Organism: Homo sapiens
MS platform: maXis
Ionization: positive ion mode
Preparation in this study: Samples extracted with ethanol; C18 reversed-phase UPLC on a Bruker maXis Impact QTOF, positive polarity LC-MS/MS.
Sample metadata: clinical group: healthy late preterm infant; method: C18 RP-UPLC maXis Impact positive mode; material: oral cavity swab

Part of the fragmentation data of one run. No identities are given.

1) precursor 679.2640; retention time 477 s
data = [
    (89.0606, 13),
    (133.0884, 11),
    (184.0795, 12),
    (243.1048, 15),
    (337.1103, 518),
    (338.1151, 96),
    (339.1196, 17),
    (365.1421, 1000),
    (366.1453, 254),
    (367.1479, 24),
    (677.4913, 173)
]

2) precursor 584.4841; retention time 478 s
data = [
    (89.0598, 545),
    (117.0916, 135),
    (121.0657, 110),
    (133.0883, 1000),
    (134.0929, 129),
    (177.1152, 568),
    (178.1174, 138),
    (221.1424, 179),
    (267.1614, 157),
    (270.3200, 180),
    (309.0681, 106),
    (337.1084, 167),
    (371.2325, 427),
    (567.4454, 104)
]

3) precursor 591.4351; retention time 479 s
data = [
    (81.0704, 13),
    (289.2579, 12),
    (393.3646, 11),
    (411.3700, 1000),
    (412.3727, 276),
    (413.3759, 43),
    (429.3797, 40),
    (589.4402, 282)
]

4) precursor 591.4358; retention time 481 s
data = [
    (81.0708, 16),
    (89.0644, 15),
    (125.0978, 13),
    (133.0884, 27),
    (157.1052, 16),
    (289.2536, 18),
    (333.2840, 19),
    (393.3575, 25),
    (411.3700, 1000),
    (412.3735, 339),
    (413.3752, 63),
    (429.3793, 38),
    (571.4260, 14),
    (589.4381, 350)
]

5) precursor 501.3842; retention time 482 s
data = [
    (89.0628, 39),
    (121.0653, 31),
    (261.1190, 53),
    (289.2621, 28),
    (315.1886, 23),
    (337.1644, 26),
    (498.3684, 30),
    (499.3001, 24),
    (499.3835, 481),
    (501.3857, 1000)
]

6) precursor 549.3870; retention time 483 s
data = [
    (115.0777, 17),
    (233.0831, 71),
    (289.0520, 14),
    (337.1131, 341),
    (338.1124, 79),
    (546.3447, 24),
    (546.4152, 138),
    (547.3738, 78),
    (549.3864, 1000)
]

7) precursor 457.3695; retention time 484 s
data = [
    (95.0850, 87),
    (133.1028, 107),
    (149.0610, 159),
    (161.1349, 94),
    (175.1531, 148),
    (187.1503, 102),
    (193.1627, 88),
    (215.1444, 81),
    (421.3519, 677),
    (422.3561, 269),
    (437.3490, 167),
    (439.3641, 259),
    (440.3742, 142),
    (455.3588, 1000)
]

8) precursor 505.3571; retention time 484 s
data = [
    (101.0618, 66),
    (109.1034, 20),
    (337.0970, 20),
    (502.3852, 148),
    (503.3450, 37),
    (503.3868, 49),
    (505.3579, 1000)
]

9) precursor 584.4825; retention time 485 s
data = [
    (89.0610, 713),
    (133.0872, 1000),
    (149.0640, 250),
    (177.1118, 565),
    (197.2296, 193),
    (267.1608, 358),
    (337.1093, 443),
    (371.2362, 205),
    (395.2079, 293),
    (558.0258, 298),
    (581.2913, 184)
]

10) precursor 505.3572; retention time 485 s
data = [
    (101.0602, 26),
    (501.3947, 31),
    (502.3870, 499),
    (503.3313, 31),
    (503.3933, 150),
    (505.3584, 1000)
]

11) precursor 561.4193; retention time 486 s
data = [
    (115.0744, 59),
    (117.0925, 110),
    (325.2068, 60),
    (337.1100, 120),
    (559.3906, 1000)
]

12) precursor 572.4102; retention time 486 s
data = [
    (117.0937, 185),
    (175.1370, 124),
    (177.1157, 63),
    (233.0835, 60),
    (261.1145, 545),
    (337.1093, 1000),
    (338.1125, 232),
    (365.1402, 390),
    (371.2434, 76),
    (389.2503, 66),
    (407.0670, 51),
    (545.3707, 75),
    (569.4144, 164),
    (570.4279, 54)
]

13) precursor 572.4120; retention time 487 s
data = [
    (117.0928, 150),
    (175.1370, 190),
    (177.1132, 55),
    (233.1775, 108),
    (261.1154, 575),
    (262.1157, 69),
    (337.1109, 1000),
    (338.1129, 103),
    (365.1430, 411),
    (390.2570, 60),
    (505.3461, 65),
    (563.3809, 58),
    (569.4074, 117),
    (570.4005, 84)
]

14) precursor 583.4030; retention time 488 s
data = [
    (117.0933, 58),
    (133.0878, 26),
    (163.0760, 13),
    (175.1368, 35),
    (267.1593, 41),
    (337.1123, 46),
    (432.2769, 14),
    (558.0330, 19),
    (580.3981, 44),
    (580.8925, 16),
    (581.3055, 17),
    (581.4091, 26),
    (583.4031, 1000)
]

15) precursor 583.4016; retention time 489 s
data = [
    (117.0922, 41),
    (267.1616, 21),
    (313.2264, 14),
    (337.1095, 29),
    (371.2502, 17),
    (389.2589, 13),
    (432.2664, 16),
    (505.3375, 15),
    (558.0236, 23),
    (563.4006, 21),
    (580.3962, 49),
    (581.3142, 16),
    (581.4050, 27),
    (583.4030, 1000)
]

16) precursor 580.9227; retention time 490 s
data = [
    (81.0311, 262),
    (117.0936, 462),
    (175.1359, 523),
    (233.1805, 374),
    (265.1431, 285),
    (267.1617, 1000),
    (337.1101, 632),
    (371.2423, 273),
    (389.2578, 477),
    (447.2991, 382),
    (448.3038, 235),
    (505.3444, 323),
    (579.3486, 265)
]

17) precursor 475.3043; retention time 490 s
data = [
    (145.0882, 44),
    (147.1179, 39),
    (161.1347, 37),
    (251.0501, 773),
    (252.0526, 107),
    (307.1133, 1000),
    (308.1174, 153),
    (309.1218, 45),
    (363.1775, 755),
    (364.1804, 203),
    (419.2394, 66),
    (472.3401, 39),
    (472.3736, 47),
    (473.3460, 53)
]

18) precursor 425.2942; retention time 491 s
data = [
    (134.9841, 13),
    (152.9979, 58),
    (162.9812, 43),
    (180.9932, 57),
    (199.0045, 25),
    (265.2556, 13),
    (365.1388, 14),
    (425.2954, 1000)
]

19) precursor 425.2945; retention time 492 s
data = [
    (152.9953, 87),
    (162.9795, 68),
    (180.9931, 268),
    (199.0023, 52),
    (425.2931, 1000)
]

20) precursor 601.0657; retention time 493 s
data = [
    (179.0705, 320),
    (259.0383, 337),
    (315.1017, 1000),
    (316.1046, 110),
    (443.1861, 75),
    (471.1829, 247),
    (499.2510, 264),
    (500.2560, 74),
    (501.2659, 113),
    (527.2460, 386),
    (528.2517, 95),
    (545.2571, 443),
    (546.2598, 107),
    (599.4573, 145)
]

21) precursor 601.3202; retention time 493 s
data = [
    (177.0314, 31),
    (179.0706, 138),
    (259.0383, 170),
    (315.1018, 393),
    (316.1057, 52),
    (443.1859, 34),
    (471.1825, 99),
    (499.2510, 109),
    (501.2650, 45),
    (527.2453, 162),
    (528.2485, 45),
    (545.2565, 159),
    (546.2585, 44),
    (601.3205, 1000)
]

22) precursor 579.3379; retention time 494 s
data = [
    (152.9972, 72),
    (162.9812, 78),
    (180.9926, 459),
    (199.0031, 80),
    (216.9923, 75),
    (219.0093, 82),
    (235.0038, 373),
    (237.0557, 84),
    (244.9891, 203),
    (262.9992, 1000),
    (264.0030, 85),
    (319.0625, 133),
    (393.1363, 58),
    (449.2007, 72)
]

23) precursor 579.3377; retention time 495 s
data = [
    (152.9966, 82),
    (162.9814, 85),
    (180.9925, 483),
    (199.0030, 88),
    (216.9939, 81),
    (219.0088, 86),
    (235.0040, 349),
    (237.0562, 100),
    (244.9879, 200),
    (262.9992, 1000),
    (264.0027, 91),
    (319.0629, 142),
    (375.1267, 56),
    (449.2003, 62)
]

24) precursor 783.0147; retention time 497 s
data = [
    (89.0603, 67),
    (133.0875, 111),
    (144.0799, 68),
    (166.0942, 85),
    (177.1120, 56),
    (184.0756, 29),
    (188.1077, 57),
    (210.1174, 26),
    (221.1415, 26),
    (377.2244, 27),
    (779.5565, 104),
    (780.0281, 50),
    (780.5532, 113),
    (783.0153, 1000)
]

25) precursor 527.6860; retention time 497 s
data = [
    (89.0634, 291),
    (101.0599, 651),
    (133.0879, 1000),
    (166.0935, 375),
    (177.1138, 506),
    (337.1119, 341),
    (377.2184, 410)
]

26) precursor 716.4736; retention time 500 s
data = [
    (85.1031, 12),
    (89.0609, 58),
    (133.0875, 74),
    (144.0788, 38),
    (166.0934, 32),
    (177.1146, 47),
    (188.1046, 24),
    (210.1204, 11),
    (221.1408, 16),
    (333.1926, 23),
    (377.2192, 20),
    (421.2469, 12),
    (713.4648, 11),
    (716.4732, 1000)
]

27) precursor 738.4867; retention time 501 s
data = [
    (89.0609, 37),
    (133.0878, 92),
    (144.0783, 41),
    (166.0927, 51),
    (177.1142, 72),
    (188.1078, 30),
    (337.1100, 53),
    (365.1410, 59),
    (672.4462, 31),
    (672.9467, 48),
    (735.5349, 620),
    (736.4111, 50),
    (736.5355, 337),
    (738.4866, 1000)
]

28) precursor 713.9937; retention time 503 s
data = [
    (89.0615, 210),
    (102.0687, 185),
    (133.0871, 1000),
    (177.1138, 451),
    (289.1682, 250),
    (333.1975, 194),
    (337.1100, 423),
    (399.0780, 227),
    (405.2404, 185),
    (419.2314, 344),
    (650.4351, 512),
    (710.4759, 696),
    (711.4933, 435),
    (711.5485, 231)
]

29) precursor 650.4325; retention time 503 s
data = [
    (89.0606, 54),
    (133.0879, 75),
    (144.0789, 37),
    (166.0929, 29),
    (177.1142, 39),
    (188.1064, 13),
    (333.1936, 17),
    (337.1096, 608),
    (338.1124, 101),
    (377.2193, 22),
    (421.2464, 14),
    (647.4802, 92),
    (648.4835, 38),
    (650.4313, 1000)
]

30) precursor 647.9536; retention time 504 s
data = [
    (89.0607, 168),
    (124.0829, 29),
    (133.0879, 264),
    (144.0794, 130),
    (166.0920, 75),
    (177.1151, 153),
    (188.1065, 41),
    (221.1412, 46),
    (333.1915, 48),
    (337.1093, 1000),
    (338.1130, 116),
    (377.2198, 57),
    (419.2314, 25),
    (421.2491, 27)
]

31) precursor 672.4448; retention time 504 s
data = [
    (85.1018, 11),
    (89.0613, 48),
    (133.0874, 74),
    (144.0793, 41),
    (166.0935, 28),
    (177.1150, 42),
    (188.1068, 9),
    (221.1413, 18),
    (333.1953, 14),
    (377.2208, 17),
    (421.2516, 13),
    (669.4370, 12),
    (669.9451, 10),
    (672.4453, 1000)
]

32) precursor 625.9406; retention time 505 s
data = [
    (89.0607, 254),
    (133.0876, 354),
    (144.0795, 103),
    (166.0930, 90),
    (177.1149, 187),
    (188.1053, 55),
    (221.1416, 58),
    (333.1941, 68),
    (377.2199, 73),
    (540.0134, 68),
    (541.0163, 78),
    (622.0378, 262),
    (623.0410, 1000),
    (624.0432, 159)
]

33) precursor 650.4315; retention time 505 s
data = [
    (89.0606, 18),
    (133.0877, 23),
    (144.0782, 11),
    (166.0941, 13),
    (177.1143, 15),
    (333.1939, 13),
    (337.1095, 1000),
    (338.1124, 169),
    (339.1157, 15),
    (647.4784, 25),
    (650.4321, 354)
]

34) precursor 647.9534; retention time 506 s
data = [
    (85.1021, 10),
    (89.0601, 23),
    (133.0881, 45),
    (144.0780, 11),
    (166.0930, 19),
    (177.1146, 25),
    (337.1098, 1000),
    (338.1117, 118),
    (377.2207, 11)
]

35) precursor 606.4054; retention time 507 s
data = [
    (89.0607, 47),
    (133.0878, 60),
    (144.0801, 34),
    (166.0936, 22),
    (177.1145, 32),
    (188.1080, 14),
    (221.1417, 14),
    (289.1654, 10),
    (333.1930, 16),
    (365.1422, 14),
    (377.2196, 19),
    (603.3939, 15),
    (603.4527, 30),
    (606.4052, 1000)
]

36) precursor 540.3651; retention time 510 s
data = [
    (85.1030, 13),
    (89.0601, 36),
    (133.0876, 53),
    (144.0794, 26),
    (166.0934, 15),
    (177.1147, 35),
    (188.1047, 8),
    (221.1421, 9),
    (333.1930, 19),
    (377.2216, 25),
    (525.2991, 15),
    (537.3564, 25),
    (537.8550, 15),
    (540.3641, 1000)
]

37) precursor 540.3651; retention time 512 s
data = [
    (89.0611, 89),
    (125.0003, 23),
    (133.0862, 65),
    (144.0786, 33),
    (177.1143, 57),
    (188.1021, 25),
    (323.0918, 39),
    (375.2025, 30),
    (377.2191, 29),
    (401.2961, 39),
    (421.2473, 26),
    (445.3244, 31),
    (537.8525, 30),
    (540.3635, 1000)
]

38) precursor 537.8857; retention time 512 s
data = [
    (85.1022, 528),
    (89.0611, 893),
    (125.0020, 679),
    (133.0888, 1000),
    (144.0793, 780),
    (166.0955, 623),
    (177.1126, 591),
    (282.2828, 560),
    (323.0944, 541),
    (337.1065, 1000),
    (375.2036, 660),
    (455.1702, 585),
    (481.2667, 591),
    (536.3749, 654)
]

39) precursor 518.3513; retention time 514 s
data = [
    (89.0608, 175),
    (125.0036, 46),
    (133.0863, 82),
    (279.0746, 42),
    (309.2840, 338),
    (367.1186, 48),
    (515.2877, 47),
    (515.3751, 220),
    (516.3718, 144),
    (516.8497, 62),
    (518.3492, 1000)
]

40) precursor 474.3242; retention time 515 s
data = [
    (71.0867, 43),
    (133.0876, 94),
    (177.1139, 75),
    (221.1421, 43),
    (261.1137, 91),
    (309.2863, 114),
    (337.1096, 104),
    (377.2232, 49),
    (471.3163, 84),
    (474.3233, 1000)
]

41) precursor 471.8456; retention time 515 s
data = [
    (89.0586, 778),
    (133.0872, 992),
    (166.0916, 881),
    (261.1161, 1000),
    (337.1038, 651)
]

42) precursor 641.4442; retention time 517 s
data = [
    (117.0929, 37),
    (175.1349, 24),
    (325.2032, 125),
    (326.2057, 20),
    (337.1093, 73),
    (338.1096, 22),
    (389.2541, 22),
    (447.3029, 15),
    (505.3391, 18),
    (563.3828, 20),
    (621.4287, 12),
    (638.4399, 13),
    (639.4302, 13),
    (641.4442, 1000)
]

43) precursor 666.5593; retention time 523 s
data = [
    (73.0651, 625),
    (145.1244, 1000),
    (323.0922, 140),
    (325.2040, 210),
    (337.1101, 276),
    (357.2652, 255),
    (365.1425, 374),
    (401.3017, 221),
    (437.2317, 97),
    (663.4150, 101),
    (663.4914, 394),
    (663.9008, 167),
    (664.4777, 186),
    (664.5092, 192)
]

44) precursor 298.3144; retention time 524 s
data = [
    (84.0811, 46),
    (102.0941, 42),
    (116.1102, 53),
    (256.2688, 639),
    (257.2745, 96),
    (298.3151, 1000)
]

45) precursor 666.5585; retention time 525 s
data = [
    (73.0657, 348),
    (117.0932, 289),
    (145.1240, 330),
    (279.0652, 383),
    (323.0912, 277),
    (325.2046, 658),
    (337.1097, 267),
    (357.2685, 1000),
    (365.1445, 884),
    (389.2564, 251),
    (401.2941, 424),
    (663.3994, 432),
    (663.4695, 815),
    (664.4634, 267)
]

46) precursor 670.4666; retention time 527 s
data = [
    (117.0928, 31),
    (157.1061, 16),
    (175.1349, 38),
    (325.2025, 21),
    (331.2142, 18),
    (365.1417, 43),
    (389.2506, 17),
    (447.3040, 19),
    (505.3377, 20),
    (667.4486, 28),
    (667.5277, 41),
    (668.4523, 18),
    (668.5215, 33),
    (670.4662, 1000)
]

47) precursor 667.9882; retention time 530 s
data = [
    (117.0927, 272),
    (175.1352, 174),
    (233.1783, 135),
    (325.2047, 117),
    (357.2712, 152),
    (365.1422, 230),
    (389.2538, 141),
    (401.2954, 122),
    (447.2963, 159),
    (505.3398, 112),
    (563.3885, 105),
    (621.4277, 116),
    (665.4457, 1000),
    (666.4498, 427)
]

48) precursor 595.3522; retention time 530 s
data = [
    (233.0814, 58),
    (337.1142, 90),
    (465.2227, 69),
    (537.2675, 89),
    (538.2791, 63),
    (539.2933, 71),
    (592.4099, 62),
    (593.3416, 522),
    (595.3535, 1000)
]

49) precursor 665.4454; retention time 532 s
data = [
    (115.0767, 77),
    (117.0931, 110),
    (279.0652, 89),
    (325.2033, 103),
    (337.1117, 80),
    (357.2657, 173),
    (365.1422, 157),
    (389.2489, 100),
    (401.2909, 90),
    (447.2967, 114),
    (505.3444, 77),
    (621.4319, 105),
    (663.4717, 200),
    (665.4453, 1000)
]

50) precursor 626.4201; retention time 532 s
data = [
    (337.1102, 21),
    (393.9738, 19),
    (416.9854, 21),
    (477.0051, 25),
    (479.0004, 31),
    (540.0148, 35),
    (541.0153, 107),
    (542.0220, 20),
    (559.0235, 34),
    (622.0332, 40),
    (623.0390, 1000),
    (623.4313, 21),
    (624.0418, 241),
    (626.4207, 99)
]

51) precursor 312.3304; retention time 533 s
data = [
    (88.0767, 178),
    (105.0339, 251),
    (149.0618, 660),
    (150.0677, 15),
    (310.3168, 22),
    (312.3311, 1000)
]

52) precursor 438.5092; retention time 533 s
data = [
    (95.0861, 29),
    (177.1679, 26),
    (191.1810, 24),
    (438.5092, 1000)
]

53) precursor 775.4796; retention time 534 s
data = [
    (133.0893, 19),
    (184.0757, 42),
    (213.0544, 18),
    (337.1089, 142),
    (338.1089, 36),
    (371.2263, 16),
    (459.3302, 396),
    (460.3310, 126),
    (461.3308, 29),
    (772.5181, 16),
    (773.3867, 50),
    (773.5446, 30),
    (775.4799, 1000)
]

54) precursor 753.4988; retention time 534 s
data = [
    (184.0744, 53),
    (279.0590, 38),
    (323.0881, 84),
    (337.1069, 34),
    (339.2564, 37),
    (357.2668, 55),
    (367.1190, 30),
    (401.2921, 95),
    (402.2982, 23),
    (445.3167, 36),
    (665.4608, 26),
    (750.5179, 29),
    (751.5304, 69),
    (753.4979, 1000)
]

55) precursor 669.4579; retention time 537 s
data = [
    (115.0774, 47),
    (117.0934, 43),
    (197.0090, 67),
    (325.2024, 215),
    (337.1127, 76),
    (357.2615, 34),
    (365.1421, 235),
    (366.1469, 69),
    (445.2805, 32),
    (619.4074, 50),
    (666.4453, 281),
    (666.7547, 59),
    (667.4461, 184),
    (669.4579, 1000)
]

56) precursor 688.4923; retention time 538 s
data = [
    (85.1011, 191),
    (117.0917, 1000),
    (157.1244, 306),
    (175.1346, 548),
    (233.1786, 308),
    (337.1117, 336),
    (389.2549, 236),
    (447.3036, 342),
    (505.3426, 354),
    (563.3867, 264),
    (679.4618, 257),
    (686.4638, 440),
    (686.9545, 346),
    (688.5011, 300)
]

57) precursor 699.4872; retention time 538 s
data = [
    (87.0463, 20),
    (99.0806, 20),
    (117.0909, 48),
    (133.0872, 20),
    (175.1345, 56),
    (184.0749, 226),
    (233.1779, 19),
    (311.2983, 33),
    (337.1082, 19),
    (447.2977, 47),
    (505.3402, 33),
    (563.3887, 25),
    (679.4697, 27),
    (699.4851, 1000)
]

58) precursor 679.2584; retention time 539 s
data = [
    (87.0453, 16),
    (99.0814, 13),
    (108.0862, 17),
    (115.0772, 11),
    (117.0926, 27),
    (157.1252, 14),
    (175.1357, 23),
    (243.1027, 13),
    (337.1093, 493),
    (338.1124, 93),
    (339.1123, 11),
    (365.1405, 1000),
    (366.1431, 209),
    (367.1460, 31)
]

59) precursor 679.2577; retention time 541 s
data = [
    (87.0451, 28),
    (99.0804, 14),
    (108.0869, 30),
    (115.0763, 12),
    (117.0924, 47),
    (137.1094, 11),
    (157.1240, 22),
    (175.1357, 22),
    (337.1092, 501),
    (338.1118, 96),
    (339.1136, 11),
    (365.1400, 1000),
    (366.1432, 224),
    (367.1448, 34)
]

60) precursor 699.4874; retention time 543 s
data = [
    (117.0917, 41),
    (157.1057, 21),
    (175.1347, 30),
    (184.0751, 108),
    (186.1277, 23),
    (233.1769, 18),
    (313.1994, 17),
    (331.2133, 12),
    (389.2549, 33),
    (447.2974, 39),
    (505.3397, 43),
    (563.3834, 17),
    (621.4202, 30),
    (699.4855, 1000)
]

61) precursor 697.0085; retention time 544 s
data = [
    (115.0755, 694),
    (117.0912, 967),
    (157.1050, 424),
    (157.1237, 403),
    (175.1354, 708),
    (186.1261, 610),
    (313.2014, 287),
    (331.2113, 336),
    (389.2561, 813),
    (447.2949, 1000),
    (505.3413, 887),
    (563.3826, 824),
    (621.4239, 687),
    (679.4686, 398)
]

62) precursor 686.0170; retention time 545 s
data = [
    (115.0761, 1000),
    (117.0910, 595),
    (175.1370, 391),
    (313.2038, 210),
    (331.2114, 255),
    (337.1088, 194),
    (387.2422, 234),
    (389.2517, 370),
    (445.2793, 231),
    (447.2986, 485),
    (505.3441, 364),
    (563.3828, 346),
    (621.4227, 288),
    (679.4657, 199)
]

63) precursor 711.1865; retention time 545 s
data = [
    (108.0877, 205),
    (115.0774, 129),
    (117.0916, 287),
    (137.1089, 157),
    (175.1358, 244),
    (233.1743, 119),
    (337.1114, 230),
    (357.2680, 124),
    (365.1400, 879),
    (366.1439, 797),
    (367.1427, 186),
    (447.2991, 158),
    (505.3404, 105),
    (709.4724, 1000)
]

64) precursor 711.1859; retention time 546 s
data = [
    (87.0454, 120),
    (108.0873, 227),
    (115.0759, 132),
    (117.0917, 235),
    (157.1237, 145),
    (175.1348, 174),
    (233.1773, 126),
    (337.1071, 126),
    (357.2680, 90),
    (365.1407, 731),
    (366.1431, 703),
    (367.1464, 158),
    (447.2968, 106),
    (709.4694, 1000)
]

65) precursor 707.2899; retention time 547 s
data = [
    (87.0461, 65),
    (99.0805, 28),
    (108.0875, 37),
    (115.0771, 48),
    (117.0921, 106),
    (157.1240, 29),
    (175.1341, 91),
    (184.0758, 464),
    (185.0773, 80),
    (337.1084, 49),
    (365.1401, 1000),
    (366.1434, 238),
    (367.1442, 52),
    (705.3915, 64)
]

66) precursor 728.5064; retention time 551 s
data = [
    (117.0908, 57),
    (186.1254, 32),
    (389.2567, 38),
    (447.2998, 42),
    (505.3419, 40),
    (621.4235, 35),
    (679.4658, 31),
    (724.9775, 54),
    (725.5056, 317),
    (725.8405, 317),
    (726.1769, 281),
    (726.5087, 117),
    (726.8469, 58),
    (728.5070, 1000)
]

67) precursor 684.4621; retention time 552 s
data = [
    (87.0453, 69),
    (157.1243, 27),
    (337.1085, 61),
    (338.1142, 49),
    (339.1157, 37),
    (365.1390, 45),
    (366.1450, 92),
    (367.1465, 87),
    (505.3378, 26),
    (563.3876, 26),
    (661.9646, 33),
    (680.9473, 45),
    (681.4590, 48),
    (684.4625, 1000)
]

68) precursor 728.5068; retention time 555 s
data = [
    (117.0922, 45),
    (175.1344, 29),
    (337.1103, 34),
    (389.2549, 36),
    (447.2976, 61),
    (505.3391, 48),
    (563.3813, 31),
    (621.4233, 27),
    (725.5079, 163),
    (725.8414, 192),
    (726.1754, 134),
    (726.5065, 55),
    (726.8476, 28),
    (728.5073, 1000)
]

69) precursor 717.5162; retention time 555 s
data = [
    (115.0761, 549),
    (117.0919, 1000),
    (157.1224, 289),
    (175.1339, 761),
    (186.1265, 300),
    (233.1768, 422),
    (313.2016, 307),
    (331.2147, 272),
    (389.2550, 843),
    (447.2978, 929),
    (505.3420, 699),
    (563.3839, 599),
    (621.4253, 541),
    (679.4635, 500)
]

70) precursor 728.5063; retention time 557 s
data = [
    (117.0916, 38),
    (175.1353, 36),
    (337.1092, 69),
    (389.2563, 40),
    (447.2971, 39),
    (563.3842, 33),
    (621.4198, 40),
    (679.4678, 34),
    (725.5069, 254),
    (725.8400, 336),
    (726.1751, 210),
    (726.5099, 105),
    (726.8398, 44),
    (728.5065, 1000)
]

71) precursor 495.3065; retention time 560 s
data = [
    (337.1157, 159),
    (495.3021, 1000)
]

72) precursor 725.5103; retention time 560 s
data = [
    (117.0918, 153),
    (157.1237, 82),
    (175.1357, 85),
    (389.2547, 88),
    (409.2720, 78),
    (438.2939, 141),
    (447.2963, 143),
    (467.3136, 101),
    (496.3376, 79),
    (505.3398, 79),
    (621.4280, 110),
    (679.4655, 100),
    (723.4031, 181),
    (725.5045, 1000)
]

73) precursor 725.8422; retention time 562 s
data = [
    (117.0928, 80),
    (380.2472, 69),
    (409.2703, 91),
    (438.2902, 78),
    (447.2969, 89),
    (467.3155, 114),
    (467.8166, 69),
    (496.3390, 94),
    (505.3379, 76),
    (563.3824, 66),
    (621.4263, 93),
    (679.4663, 70),
    (723.4872, 65),
    (725.8397, 1000)
]

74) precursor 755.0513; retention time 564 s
data = [
    (117.0919, 1000),
    (157.1053, 596),
    (175.1353, 875),
    (184.0750, 387),
    (186.1260, 411),
    (233.1752, 497),
    (389.2558, 936),
    (447.2973, 925),
    (505.3367, 738),
    (563.3787, 789),
    (621.4258, 841),
    (679.4669, 472),
    (737.5061, 450),
    (753.5002, 404)
]

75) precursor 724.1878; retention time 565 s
data = [
    (117.0915, 930),
    (175.1333, 600),
    (389.2539, 597),
    (409.2720, 586),
    (438.2933, 802),
    (438.7945, 606),
    (447.2984, 1000),
    (467.3136, 831),
    (467.8145, 591),
    (496.3341, 767),
    (505.3384, 774),
    (563.3807, 554),
    (621.4256, 889),
    (679.4659, 864)
]

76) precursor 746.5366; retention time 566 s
data = [
    (115.0763, 423),
    (117.0917, 1000),
    (157.1049, 349),
    (175.1351, 774),
    (233.1780, 391),
    (313.2023, 297),
    (331.2134, 293),
    (389.2527, 681),
    (447.2977, 813),
    (505.3389, 711),
    (563.3821, 575),
    (621.4264, 480),
    (679.4692, 438),
    (737.5111, 289)
]

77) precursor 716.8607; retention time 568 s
data = [
    (117.0919, 844),
    (175.1355, 537),
    (380.2509, 721),
    (389.2557, 579),
    (409.2714, 751),
    (438.2926, 891),
    (438.7928, 423),
    (447.2962, 797),
    (467.3159, 1000),
    (496.3365, 708),
    (505.3388, 746),
    (525.3596, 435),
    (563.3807, 513),
    (679.4655, 440)
]

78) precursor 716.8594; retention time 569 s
data = [
    (117.0916, 949),
    (157.1057, 563),
    (175.1355, 732),
    (380.2521, 643),
    (389.2546, 611),
    (409.2705, 993),
    (438.2937, 1000),
    (447.2973, 959),
    (467.3125, 720),
    (496.3360, 919),
    (505.3390, 788),
    (525.3581, 599),
    (621.4242, 684),
    (679.4637, 695)
]

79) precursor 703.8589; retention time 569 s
data = [
    (87.0441, 109),
    (99.0809, 82),
    (108.0860, 76),
    (115.0771, 103),
    (117.0924, 363),
    (157.1252, 105),
    (175.1350, 233),
    (184.0747, 713),
    (233.1780, 97),
    (337.1097, 43),
    (339.2944, 37),
    (365.1403, 1000),
    (366.1425, 157),
    (701.4451, 70)
]

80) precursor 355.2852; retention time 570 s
data = [
    (354.4143, 135),
    (355.2272, 53),
    (355.2859, 1000)
]

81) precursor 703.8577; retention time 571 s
data = [
    (87.0444, 137),
    (99.0815, 162),
    (108.0871, 116),
    (115.0771, 102),
    (117.0912, 291),
    (137.1097, 34),
    (157.1235, 94),
    (175.1349, 210),
    (184.0755, 510),
    (185.0771, 36),
    (233.1766, 91),
    (365.1389, 1000),
    (366.1439, 137),
    (701.4489, 40)
]

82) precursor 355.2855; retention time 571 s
data = [
    (354.4122, 242),
    (355.2870, 1000),
    (355.3858, 55)
]

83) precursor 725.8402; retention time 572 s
data = [
    (117.0918, 66),
    (380.2511, 60),
    (389.2536, 52),
    (409.2729, 76),
    (438.2920, 80),
    (447.2965, 87),
    (467.3152, 71),
    (496.3351, 69),
    (505.3390, 62),
    (525.3576, 55),
    (563.3842, 60),
    (621.4238, 50),
    (679.4687, 65),
    (725.8394, 1000)
]

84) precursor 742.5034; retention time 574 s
data = [
    (87.0448, 57),
    (115.0769, 34),
    (200.1229, 23),
    (203.1295, 25),
    (337.1037, 36),
    (417.2472, 24),
    (445.2800, 23),
    (447.2897, 23),
    (563.3797, 28),
    (621.4242, 22),
    (679.4680, 25),
    (720.0067, 24),
    (737.5071, 26),
    (742.5023, 1000)
]

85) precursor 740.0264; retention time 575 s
data = [
    (87.0447, 1000),
    (117.0915, 385),
    (157.1263, 555),
    (175.1327, 454),
    (233.1784, 385),
    (337.1143, 579),
    (475.2905, 425),
    (505.3364, 430),
    (563.3827, 627),
    (621.4274, 445),
    (679.4638, 671),
    (719.4966, 454),
    (737.5026, 838),
    (738.5131, 391)
]

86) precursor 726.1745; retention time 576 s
data = [
    (117.0919, 94),
    (175.1351, 85),
    (380.2501, 98),
    (389.2557, 81),
    (409.2711, 117),
    (438.2921, 124),
    (447.2966, 115),
    (467.3155, 131),
    (467.8136, 82),
    (496.3359, 99),
    (505.3397, 89),
    (621.4235, 81),
    (679.4688, 91),
    (726.1741, 1000)
]

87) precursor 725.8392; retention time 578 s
data = [
    (117.0911, 60),
    (380.2506, 51),
    (389.2570, 54),
    (409.2729, 91),
    (438.2942, 63),
    (447.2965, 69),
    (467.3133, 97),
    (467.8156, 44),
    (496.3329, 53),
    (525.3547, 45),
    (563.3800, 49),
    (621.4261, 43),
    (679.4692, 68),
    (725.8403, 1000)
]

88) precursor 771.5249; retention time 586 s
data = [
    (87.0449, 56),
    (117.0918, 44),
    (175.1346, 35),
    (337.1107, 31),
    (417.2489, 34),
    (447.2990, 28),
    (475.2945, 24),
    (505.3380, 36),
    (563.3867, 26),
    (621.4270, 27),
    (737.5112, 29),
    (769.1889, 25),
    (769.5264, 27),
    (771.5245, 1000)
]

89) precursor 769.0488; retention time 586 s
data = [
    (87.0445, 1000),
    (117.0910, 673),
    (157.1223, 376),
    (175.1359, 399),
    (200.1218, 408),
    (337.1107, 703),
    (389.2535, 285),
    (417.2411, 435),
    (447.3005, 336),
    (475.2910, 403),
    (505.3365, 302),
    (533.3445, 272),
    (563.3837, 297),
    (767.5095, 372)
]

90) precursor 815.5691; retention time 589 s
data = [
    (117.0915, 47),
    (157.1049, 25),
    (175.1340, 43),
    (186.1267, 40),
    (233.1768, 23),
    (389.2549, 53),
    (447.2975, 59),
    (505.3369, 44),
    (563.3804, 56),
    (621.4230, 48),
    (679.4657, 35),
    (737.5073, 36),
    (795.5492, 28),
    (815.5687, 1000)
]

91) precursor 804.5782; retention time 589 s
data = [
    (117.0914, 1000),
    (157.1229, 376),
    (175.1341, 847),
    (186.1257, 393),
    (233.1772, 477),
    (389.2549, 689),
    (447.2958, 803),
    (505.3391, 743),
    (563.3793, 649),
    (621.4231, 658),
    (679.4653, 546),
    (737.5066, 437),
    (795.5488, 418),
    (802.8991, 654)
]
